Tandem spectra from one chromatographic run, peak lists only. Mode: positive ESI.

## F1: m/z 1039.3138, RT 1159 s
521.270 <45>
539.615 <52>
585.409 <58>
637.596 <59>
709.850 <46>
761.820 <58>
780.944 <81>
781.793 <53>
789.780 <49>
802.658 <100>
809.996 <66>
995.883 <58>
996.917 <46>
1021.911 <56>

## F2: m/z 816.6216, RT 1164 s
629.655 <11>
630.754 <19>
631.697 <100>
675.791 <97>
757.831 <3>
758.809 <50>
773.581 <5>
798.929 <4>

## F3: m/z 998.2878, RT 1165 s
280.962 <18>
299.007 <14>
341.012 <17>
341.971 <11>
355.297 <18>
356.114 <10>
371.166 <10>
429.094 <49>
430.194 <18>
445.253 <20>
503.142 <38>
504.171 <45>
871.114 <9>
964.086 <100>

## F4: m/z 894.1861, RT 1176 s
147.066 <12>
149.045 <74>
167.056 <14>
221.085 <35>
225.044 <15>
239.096 <12>
281.052 <18>
299.062 <13>
344.977 <10>
400.985 <15>
460.952 <29>
534.971 <48>
594.938 <67>
668.957 <100>

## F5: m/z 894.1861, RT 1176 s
683.177 <3>
757.079 <12>
771.162 <4>
845.151 <35>
857.732 <3>
859.184 <100>
861.102 <13>
877.153 <37>

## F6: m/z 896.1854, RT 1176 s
147.066 <13>
149.045 <77>
167.056 <13>
221.085 <27>
225.044 <12>
460.949 <14>
462.952 <17>
534.976 <16>
536.970 <31>
594.934 <12>
595.944 <15>
596.936 <56>
669.958 <24>
670.955 <100>

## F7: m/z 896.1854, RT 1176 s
685.084 <3>
759.139 <11>
773.324 <3>
847.150 <35>
859.868 <4>
861.225 <100>
863.248 <12>
879.209 <34>

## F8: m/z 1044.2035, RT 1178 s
905.110 <17>
993.119 <100>
993.775 <3>
1008.357 <4>
1009.158 <22>

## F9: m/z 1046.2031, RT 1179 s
907.187 <16>
995.113 <100>
1010.608 <6>
1011.361 <17>

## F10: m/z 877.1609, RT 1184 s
683.090 <9>
746.713 <11>
757.174 <11>
759.724 <7>
771.268 <100>
787.213 <52>
789.155 <14>
790.382 <10>
817.600 <7>
840.742 <7>
845.231 <18>
858.646 <13>
859.348 <43>
860.556 <6>

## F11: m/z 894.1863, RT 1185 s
683.076 <7>
757.194 <6>
771.126 <65>
785.967 <6>
787.161 <82>
788.294 <3>
845.146 <23>
859.135 <35>
861.326 <8>
875.671 <12>
876.583 <25>
877.228 <100>
878.060 <3>

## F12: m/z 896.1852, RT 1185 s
771.317 <5>
772.362 <6>
773.217 <34>
788.321 <15>
789.157 <53>
847.272 <20>
861.195 <23>
863.357 <6>
878.154 <9>
879.204 <100>

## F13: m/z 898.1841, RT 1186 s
761.335 <7>
773.376 <7>
774.343 <19>
775.228 <45>
789.084 <11>
790.217 <13>
791.303 <51>
793.056 <3>
849.210 <17>
863.278 <21>
865.420 <8>
879.635 <9>
880.734 <42>
881.412 <100>

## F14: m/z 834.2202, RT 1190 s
184.076 <100>
267.094 <9>
281.050 <6>
284.982 <5>
341.096 <14>
355.027 <41>
371.097 <54>
429.110 <31>
445.088 <35>
649.605 <5>
650.531 <8>
773.693 <7>
774.593 <56>
775.612 <13>

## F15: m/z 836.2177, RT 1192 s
184.057 <100>
185.141 <17>
355.099 <8>
357.091 <7>
371.120 <13>
372.119 <8>
373.093 <9>
429.111 <10>
431.116 <10>
445.138 <6>
446.170 <6>
447.148 <10>
651.700 <10>
776.695 <8>

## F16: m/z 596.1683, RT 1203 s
149.045 <15>
221.085 <30>
239.095 <11>
267.000 <9>
281.052 <18>
285.010 <26>
299.062 <16>
344.978 <4>
355.071 <100>
400.985 <14>
415.038 <9>
418.996 <5>

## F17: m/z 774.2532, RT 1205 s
184.053 <100>
185.078 <19>
281.123 <13>
297.128 <10>
341.030 <9>
355.033 <33>
371.095 <55>
390.308 <17>
429.092 <21>
445.116 <53>
503.119 <6>
519.091 <14>
649.569 <33>
650.574 <13>

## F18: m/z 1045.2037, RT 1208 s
483.394 <24>
772.652 <27>
831.935 <32>
907.237 <29>
920.366 <28>
930.917 <23>
961.661 <22>
985.873 <41>
994.273 <18>
995.327 <84>
1010.648 <19>
1011.346 <100>
1017.735 <25>
1029.002 <21>

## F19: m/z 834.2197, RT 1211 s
146.982 <23>
184.074 <100>
628.539 <11>
649.517 <8>
650.522 <48>
651.525 <6>
774.514 <19>

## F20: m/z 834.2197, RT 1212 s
184.080 <27>
649.677 <7>
650.635 <20>
651.682 <7>
747.714 <4>
773.815 <12>
774.641 <100>
775.646 <28>
817.224 <14>

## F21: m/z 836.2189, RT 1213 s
184.082 <47>
185.038 <7>
629.703 <6>
651.732 <32>
713.343 <5>
729.274 <6>
748.887 <4>
749.653 <8>
776.712 <24>
777.629 <4>
787.467 <4>
801.068 <4>
817.953 <4>
819.184 <100>

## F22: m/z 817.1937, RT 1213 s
489.173 <5>
549.136 <6>
609.045 <8>
623.152 <21>
631.691 <13>
675.658 <6>
697.124 <26>
711.191 <100>
727.173 <42>
757.699 <11>
785.182 <29>
798.664 <7>
799.402 <26>
801.098 <7>

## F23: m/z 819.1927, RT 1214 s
625.202 <28>
677.811 <20>
678.692 <20>
699.179 <32>
711.278 <11>
712.434 <27>
713.227 <100>
728.305 <9>
729.188 <43>
759.611 <56>
760.625 <23>
787.233 <35>
801.374 <33>
803.036 <10>

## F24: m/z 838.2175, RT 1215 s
184.089 <81>
185.195 <19>
630.745 <7>
652.611 <23>
653.744 <100>
740.740 <7>
750.691 <12>
751.703 <7>
778.822 <12>
779.802 <7>
805.204 <5>
806.476 <10>
819.550 <6>
821.180 <58>

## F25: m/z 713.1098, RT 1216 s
221.153 <12>
223.081 <7>
415.148 <8>
489.193 <10>
490.204 <12>
491.090 <22>
537.086 <8>
549.116 <10>
550.199 <10>
551.103 <38>
583.303 <8>
624.156 <19>
625.100 <100>
695.641 <9>

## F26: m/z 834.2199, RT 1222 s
125.000 <3>
146.982 <12>
184.074 <100>
628.540 <4>
650.522 <16>

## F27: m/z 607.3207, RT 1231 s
223.052 <23>
224.056 <13>
241.063 <10>
279.115 <100>
280.118 <92>
281.121 <15>
297.126 <17>
298.129 <18>
336.181 <11>
343.086 <11>
344.090 <12>
494.195 <13>
550.258 <9>
607.323 <58>

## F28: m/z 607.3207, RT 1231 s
223.070 <25>
241.086 <34>
242.079 <19>
279.145 <100>
280.135 <89>
297.124 <30>
298.121 <28>
335.214 <26>
336.220 <36>
354.221 <18>
493.252 <22>
494.237 <68>
550.316 <74>
551.283 <19>

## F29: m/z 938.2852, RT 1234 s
147.066 <5>
149.045 <15>
221.084 <7>
223.065 <9>
225.044 <13>
237.080 <66>
267.000 <14>
281.051 <29>
285.010 <38>
299.062 <25>
341.018 <42>
355.071 <100>
359.029 <39>
429.089 <13>

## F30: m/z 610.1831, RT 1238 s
149.045 <21>
221.085 <37>
239.096 <13>
267.000 <11>
281.052 <22>
285.010 <34>
286.010 <4>
299.063 <20>
344.978 <6>
355.071 <100>
356.071 <16>
400.986 <17>
415.038 <10>
418.996 <6>

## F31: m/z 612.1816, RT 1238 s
149.045 <26>
221.085 <41>
222.085 <13>
223.081 <13>
239.096 <15>
281.052 <21>
285.010 <27>
287.007 <17>
299.062 <17>
355.071 <78>
356.071 <63>
357.068 <100>
402.984 <19>
417.036 <14>

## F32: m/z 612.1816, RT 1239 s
221.068 <5>
281.070 <5>
355.125 <77>
356.102 <69>
357.071 <100>
371.130 <5>
372.145 <4>
373.089 <5>
579.187 <9>
595.245 <4>

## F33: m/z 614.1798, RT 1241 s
149.045 <22>
151.042 <12>
221.085 <27>
222.085 <14>
223.081 <24>
283.049 <17>
286.010 <13>
287.007 <28>
301.060 <17>
355.071 <22>
356.071 <41>
357.068 <100>
358.068 <58>
359.066 <48>

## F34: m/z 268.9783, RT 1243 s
97.076 <1>
120.108 <1>
137.180 <1>
160.097 <1>
167.907 <2>
203.948 <2>
252.964 <3>
268.980 <100>

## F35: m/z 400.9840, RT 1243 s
293.365 <24>
294.295 <11>
295.242 <15>
296.371 <11>
299.162 <6>
300.132 <9>
321.216 <100>
322.291 <57>
323.257 <16>
340.278 <7>
360.326 <5>
382.313 <6>
383.334 <16>
386.153 <37>

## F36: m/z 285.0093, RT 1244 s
81.013 <11>
113.010 <12>
134.092 <5>
151.149 <7>
165.214 <8>
167.198 <6>
185.124 <7>
189.236 <4>
211.248 <10>
225.141 <30>
267.241 <26>
268.245 <16>
269.014 <100>

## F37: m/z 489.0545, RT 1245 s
115.139 <4>
125.078 <4>
147.067 <4>
149.045 <25>
177.208 <4>
263.795 <4>
359.667 <4>
380.903 <4>
399.193 <5>
400.985 <100>
410.691 <4>
418.996 <37>
462.811 <4>
489.054 <6>

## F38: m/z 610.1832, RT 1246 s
149.045 <15>
221.085 <29>
239.095 <11>
266.999 <8>
281.052 <18>
285.010 <25>
299.062 <16>
344.977 <4>
355.071 <100>
400.986 <15>
415.038 <10>
418.996 <5>

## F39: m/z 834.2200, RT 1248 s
184.101 <24>
504.299 <7>
578.333 <12>
712.203 <9>
728.251 <17>
775.694 <39>
786.210 <10>
798.706 <9>
799.623 <7>
800.327 <26>
802.253 <7>
808.572 <7>
816.628 <8>
818.172 <100>

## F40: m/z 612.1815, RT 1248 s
149.045 <28>
221.085 <41>
223.081 <13>
239.095 <15>
281.051 <18>
283.049 <12>
285.010 <26>
287.007 <20>
299.062 <16>
355.071 <72>
356.071 <54>
357.069 <100>
402.984 <18>
417.036 <12>

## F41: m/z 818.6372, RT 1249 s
93.070 <3>
95.085 <3>
113.046 <3>
125.000 <4>
184.074 <100>
478.327 <4>
485.967 <3>
504.347 <13>
505.346 <5>
506.357 <5>
526.332 <5>
527.329 <4>
677.548 <15>

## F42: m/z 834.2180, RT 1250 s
146.982 <47>
184.074 <13>
341.305 <4>
342.309 <4>
628.540 <15>
649.517 <14>
650.521 <100>
651.527 <8>
774.514 <17>

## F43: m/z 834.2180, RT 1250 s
649.789 <3>
650.689 <17>
651.694 <4>
773.864 <11>
774.720 <100>
775.692 <24>
817.269 <5>

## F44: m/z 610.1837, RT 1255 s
147.066 <3>
149.045 <16>
221.085 <32>
239.095 <11>
267.000 <9>
281.052 <18>
285.010 <24>
299.062 <16>
344.977 <4>
355.071 <100>
400.985 <15>
415.038 <10>
418.996 <6>

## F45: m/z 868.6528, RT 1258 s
504.414 <17>
526.443 <3>
586.499 <6>
683.165 <3>
683.786 <23>
783.777 <9>
808.660 <27>
809.668 <6>
810.696 <100>

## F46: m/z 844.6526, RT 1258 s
504.459 <12>
658.766 <7>
659.743 <85>
661.563 <6>
683.131 <7>
703.695 <28>
757.042 <6>
781.613 <7>
784.716 <12>
785.848 <17>
786.798 <100>
809.723 <9>
826.749 <15>
827.643 <7>

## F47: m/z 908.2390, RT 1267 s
149.045 <9>
223.064 <19>
225.043 <13>
266.999 <12>
281.052 <34>
285.010 <34>
299.062 <29>
341.019 <31>
355.071 <100>
359.029 <31>
371.102 <5>
429.089 <10>

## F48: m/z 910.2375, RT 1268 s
149.045 <18>
223.064 <27>
225.044 <18>
281.052 <45>
285.010 <46>
299.062 <39>
341.019 <37>
342.019 <18>
343.016 <19>
355.071 <100>
356.071 <50>
357.068 <52>
359.029 <33>
361.028 <17>

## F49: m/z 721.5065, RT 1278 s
184.047 <27>
578.570 <24>
579.641 <37>
580.615 <83>
591.280 <39>
596.675 <30>
597.593 <30>
645.030 <21>
661.474 <34>
663.510 <100>
702.806 <43>
703.653 <53>
704.639 <28>
705.613 <30>

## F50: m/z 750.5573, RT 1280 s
184.000 <100>
185.039 <18>
364.304 <5>
603.531 <4>
625.603 <47>
626.656 <34>
651.499 <21>
652.703 <8>
663.591 <17>
732.752 <3>

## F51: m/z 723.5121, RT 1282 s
577.615 <9>
591.381 <7>
593.410 <13>
598.621 <10>
599.633 <56>
603.680 <7>
607.482 <8>
625.641 <46>
635.403 <5>
663.506 <93>
664.619 <100>
704.877 <7>
705.603 <44>
706.613 <36>

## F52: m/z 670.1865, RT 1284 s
149.045 <31>
221.085 <41>
225.043 <31>
239.095 <16>
266.999 <9>
281.052 <17>
285.010 <23>
299.062 <15>
341.018 <100>
355.071 <69>
359.029 <97>
400.985 <17>
429.089 <39>
475.004 <7>

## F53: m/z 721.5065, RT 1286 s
184.087 <100>
185.166 <12>
283.326 <21>
311.245 <11>
461.429 <15>
507.295 <18>
533.528 <13>
566.721 <15>
578.594 <20>
579.601 <31>
580.658 <100>
596.717 <26>
662.658 <11>
703.603 <47>

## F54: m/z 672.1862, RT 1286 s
149.045 <64>
221.085 <62>
225.044 <49>
285.010 <29>
341.018 <93>
342.019 <57>
343.017 <100>
355.071 <67>
356.071 <36>
357.068 <73>
359.029 <89>
360.029 <51>
361.026 <97>
431.087 <55>

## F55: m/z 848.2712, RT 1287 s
146.982 <10>
149.045 <12>
184.074 <79>
223.064 <12>
225.043 <12>
266.999 <15>
281.052 <32>
285.010 <40>
299.062 <23>
341.019 <33>
355.071 <100>
359.029 <30>
429.090 <8>
664.537 <16>

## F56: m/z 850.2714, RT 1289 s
149.046 <10>
184.073 <100>
223.065 <11>
281.051 <14>
285.010 <26>
286.009 <11>
299.061 <14>
341.019 <17>
343.014 <12>
355.070 <53>
356.071 <33>
357.067 <36>
359.028 <20>
361.029 <15>

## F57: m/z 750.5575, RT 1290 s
184.050 <100>
185.057 <20>
186.136 <3>
494.417 <3>
625.577 <32>
626.586 <20>
651.650 <7>
652.733 <6>
663.582 <8>
731.775 <4>
732.590 <6>
733.526 <4>

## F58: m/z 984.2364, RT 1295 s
695.619 <33>
742.556 <34>
788.784 <37>
796.652 <100>
818.728 <34>
823.694 <42>
880.764 <37>
909.927 <33>
924.026 <53>
924.842 <68>
925.961 <33>
926.718 <43>
940.930 <50>
965.971 <61>

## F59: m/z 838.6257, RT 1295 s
184.038 <100>
185.034 <15>
778.633 <8>
779.612 <11>

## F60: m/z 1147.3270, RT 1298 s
355.175 <47>
356.177 <30>
429.194 <26>
445.094 <27>
502.946 <24>
519.252 <20>
836.793 <19>
862.735 <31>
928.226 <27>
954.688 <19>
1096.355 <23>
1111.822 <32>
1112.578 <100>
1129.111 <26>

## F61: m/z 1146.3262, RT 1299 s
341.159 <24>
355.217 <41>
371.117 <13>
415.318 <9>
429.127 <41>
445.224 <22>
503.240 <17>
834.999 <12>
1086.820 <11>
1103.118 <13>
1109.919 <41>
1111.309 <100>
1128.069 <15>
1128.962 <19>

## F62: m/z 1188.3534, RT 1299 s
506.716 <17>
575.597 <24>
613.441 <56>
772.591 <24>
800.555 <21>
826.474 <29>
834.744 <29>
849.443 <100>
850.799 <21>
892.031 <27>
928.646 <26>
997.205 <24>
1057.997 <13>
1170.974 <22>

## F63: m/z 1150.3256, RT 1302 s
355.996 <39>
433.184 <31>
769.017 <23>
795.714 <25>
800.963 <25>
801.573 <23>
942.461 <34>
1030.426 <26>
1067.736 <26>
1068.747 <23>
1091.739 <34>
1113.541 <38>
1115.111 <100>
1115.716 <48>

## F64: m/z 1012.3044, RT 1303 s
281.097 <36>
282.153 <14>
341.150 <16>
342.053 <15>
355.126 <73>
356.223 <14>
371.232 <40>
429.130 <100>
430.214 <54>
503.226 <83>
504.244 <92>
963.622 <23>
964.381 <79>
978.477 <33>

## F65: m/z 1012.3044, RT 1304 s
267.056 <7>
281.072 <47>
298.945 <9>
341.024 <21>
355.073 <62>
359.056 <8>
371.102 <24>
429.113 <100>
445.172 <14>
503.123 <91>
961.512 <8>
962.512 <20>
963.320 <74>
977.293 <33>

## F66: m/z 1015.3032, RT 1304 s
281.124 <17>
298.998 <18>
355.130 <23>
356.187 <29>
357.142 <22>
371.243 <17>
429.224 <34>
430.158 <51>
431.205 <40>
504.026 <76>
505.209 <50>
506.247 <25>
966.315 <100>
980.349 <32>

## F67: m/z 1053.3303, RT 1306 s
631.800 <20>
703.498 <16>
743.516 <18>
769.528 <25>
808.791 <15>
831.499 <16>
891.139 <23>
931.946 <24>
932.720 <26>
965.225 <100>
968.785 <36>
992.785 <32>
993.752 <49>
1035.128 <21>

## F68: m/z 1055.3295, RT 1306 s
409.391 <26>
731.691 <26>
787.839 <40>
817.878 <23>
860.750 <29>
893.164 <51>
940.907 <25>
966.528 <36>
967.256 <100>
995.842 <33>
1004.743 <25>
1010.973 <20>
1011.873 <26>
1037.679 <65>

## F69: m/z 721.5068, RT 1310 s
184.060 <100>
185.168 <9>
465.348 <8>
477.285 <6>
574.722 <7>
580.673 <8>
591.424 <12>
597.315 <7>
647.489 <5>
661.465 <14>
663.536 <16>
702.720 <7>
703.641 <20>
704.709 <8>

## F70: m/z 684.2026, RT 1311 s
149.045 <32>
221.085 <47>
225.044 <33>
239.096 <17>
267.000 <7>
281.052 <18>
285.010 <22>
299.063 <17>
341.019 <100>
355.071 <75>
359.029 <94>
400.986 <16>
429.090 <44>
475.004 <8>

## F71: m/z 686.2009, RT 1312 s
149.045 <64>
221.085 <76>
225.044 <55>
285.010 <32>
341.018 <100>
342.019 <63>
343.016 <87>
355.071 <68>
356.071 <43>
357.068 <69>
359.029 <99>
360.029 <59>
361.027 <88>
431.088 <50>

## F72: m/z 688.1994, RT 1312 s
149.045 <54>
221.085 <51>
223.081 <36>
342.018 <52>
343.016 <100>
344.016 <43>
356.071 <39>
357.068 <69>
358.069 <39>
359.032 <44>
360.029 <52>
361.027 <98>
362.027 <47>
431.088 <35>

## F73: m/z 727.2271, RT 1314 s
263.179 <31>
345.766 <30>
365.421 <24>
392.318 <41>
423.234 <21>
429.194 <22>
481.341 <23>
495.325 <24>
597.408 <41>
642.139 <28>
667.486 <55>
672.028 <26>
683.545 <100>
709.338 <31>

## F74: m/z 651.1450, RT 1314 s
221.131 <92>
295.166 <30>
340.959 <48>
349.028 <38>
355.019 <78>
429.138 <76>
489.089 <87>
519.285 <29>
535.396 <29>
562.948 <60>
591.549 <36>
594.413 <37>
632.533 <34>
633.584 <100>

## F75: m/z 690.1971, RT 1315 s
149.045 <49>
151.042 <43>
223.081 <46>
227.040 <42>
343.016 <89>
344.016 <82>
345.014 <98>
357.068 <65>
358.069 <59>
359.066 <67>
361.027 <87>
362.027 <83>
363.025 <100>
433.085 <55>

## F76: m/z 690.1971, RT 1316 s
343.033 <9>
344.017 <10>
345.061 <15>
357.179 <15>
358.101 <12>
359.115 <17>
360.075 <5>
361.087 <6>
430.346 <9>
431.130 <43>
432.132 <54>
433.145 <100>
434.121 <48>
435.066 <42>

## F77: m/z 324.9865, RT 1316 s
115.108 <23>
137.011 <14>
139.043 <13>
153.175 <9>
237.258 <12>
249.149 <15>
261.250 <19>
265.141 <19>
269.214 <14>
279.300 <11>
281.197 <14>
283.289 <22>
306.126 <16>
307.263 <100>

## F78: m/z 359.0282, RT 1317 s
135.077 <22>
217.209 <24>
223.275 <24>
231.288 <87>
269.010 <75>
269.947 <89>
271.186 <84>
271.875 <49>
285.239 <53>
288.096 <33>
299.082 <45>
331.280 <23>
341.328 <100>
342.300 <83>

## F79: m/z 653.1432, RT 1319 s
91.054 <72>
95.086 <75>
104.918 <64>
105.070 <72>
108.904 <59>
119.085 <100>
130.049 <63>
131.085 <68>
151.932 <56>
218.904 <66>
448.136 <72>
573.174 <63>
650.511 <67>

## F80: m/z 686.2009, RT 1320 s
149.045 <67>
221.085 <87>
225.044 <55>
285.010 <30>
341.018 <96>
342.019 <61>
343.016 <97>
355.071 <63>
356.071 <39>
357.068 <77>
359.029 <100>
360.029 <55>
361.027 <97>
431.088 <54>

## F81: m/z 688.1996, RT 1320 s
149.045 <38>
221.084 <38>
223.081 <40>
342.017 <28>
343.016 <100>
344.016 <37>
345.014 <38>
357.068 <69>
358.068 <29>
359.056 <33>
361.027 <86>
362.027 <35>
363.023 <34>
431.087 <38>

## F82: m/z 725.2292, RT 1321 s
469.542 <16>
595.561 <9>
600.668 <7>
601.612 <8>
626.718 <27>
636.423 <7>
637.328 <17>
666.631 <16>
667.561 <11>
681.668 <100>
682.691 <51>
691.432 <8>
706.937 <19>
707.772 <39>

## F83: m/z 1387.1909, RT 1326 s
1160.245 <12>
1161.129 <29>
1175.238 <16>
1235.078 <33>
1248.326 <20>
1249.223 <100>
1262.658 <24>
1263.305 <75>
1265.272 <26>
1281.164 <14>
1323.351 <20>
1336.589 <21>
1337.362 <82>
1353.130 <32>

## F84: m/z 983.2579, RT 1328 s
223.065 <27>
281.051 <37>
282.216 <14>
285.010 <62>
299.061 <34>
300.064 <15>
341.018 <32>
355.071 <100>
356.072 <41>
357.069 <38>
359.029 <36>
361.027 <20>
611.239 <17>
658.634 <16>

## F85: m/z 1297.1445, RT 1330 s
1160.955 <4>
1174.535 <6>
1175.216 <20>
1249.196 <29>
1263.125 <100>
1263.968 <4>
1265.222 <9>

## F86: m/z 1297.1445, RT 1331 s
1160.209 <6>
1173.321 <5>
1174.231 <31>
1248.076 <38>
1261.628 <27>
1262.240 <100>
1264.222 <14>
1280.167 <5>

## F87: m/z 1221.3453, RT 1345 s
281.096 <27>
341.218 <27>
355.107 <18>
371.212 <10>
429.144 <44>
430.184 <23>
503.143 <21>
504.237 <17>
873.335 <12>
924.005 <10>
1006.306 <15>
1116.043 <18>
1185.417 <28>
1186.363 <100>

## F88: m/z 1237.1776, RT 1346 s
1013.210 <7>
1027.243 <13>
1100.474 <15>
1101.232 <43>
1113.385 <5>
1114.204 <6>
1115.253 <68>
1130.530 <13>
1131.259 <52>
1189.193 <100>
1202.714 <16>
1203.332 <45>
1205.317 <17>
1221.265 <31>

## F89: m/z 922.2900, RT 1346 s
146.982 <3>
149.045 <15>
221.085 <4>
223.064 <11>
225.044 <11>
266.999 <15>
281.052 <29>
285.010 <39>
299.062 <26>
341.018 <39>
355.071 <100>
359.029 <39>
415.036 <4>
429.089 <10>

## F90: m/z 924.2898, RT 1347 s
149.045 <17>
225.044 <17>
281.052 <31>
285.010 <55>
286.011 <18>
299.062 <36>
341.018 <35>
342.017 <19>
343.016 <19>
355.071 <100>
356.071 <47>
357.068 <51>
359.029 <34>
361.025 <16>

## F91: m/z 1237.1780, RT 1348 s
1012.056 <8>
1025.222 <6>
1026.255 <22>
1099.356 <13>
1100.153 <81>
1113.217 <13>
1114.293 <67>
1129.629 <13>
1130.330 <55>
1188.125 <100>
1201.486 <12>
1202.431 <53>
1204.279 <11>
1220.141 <33>

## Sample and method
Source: Homo sapiens
MS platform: LTQ Orbitrap Velos
Sample: extract: chloroform/methanol lipid phase (MPLEx); method: lipidomics LC-MS/MS positive mode, LTQ Orbitrap Velos; time: 0 h; material: hepatocarcinoma cell line cells; treatment: Ebola virus infection
Data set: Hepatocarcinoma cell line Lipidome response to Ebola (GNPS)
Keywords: omics, lipidomics, Ebola
Repository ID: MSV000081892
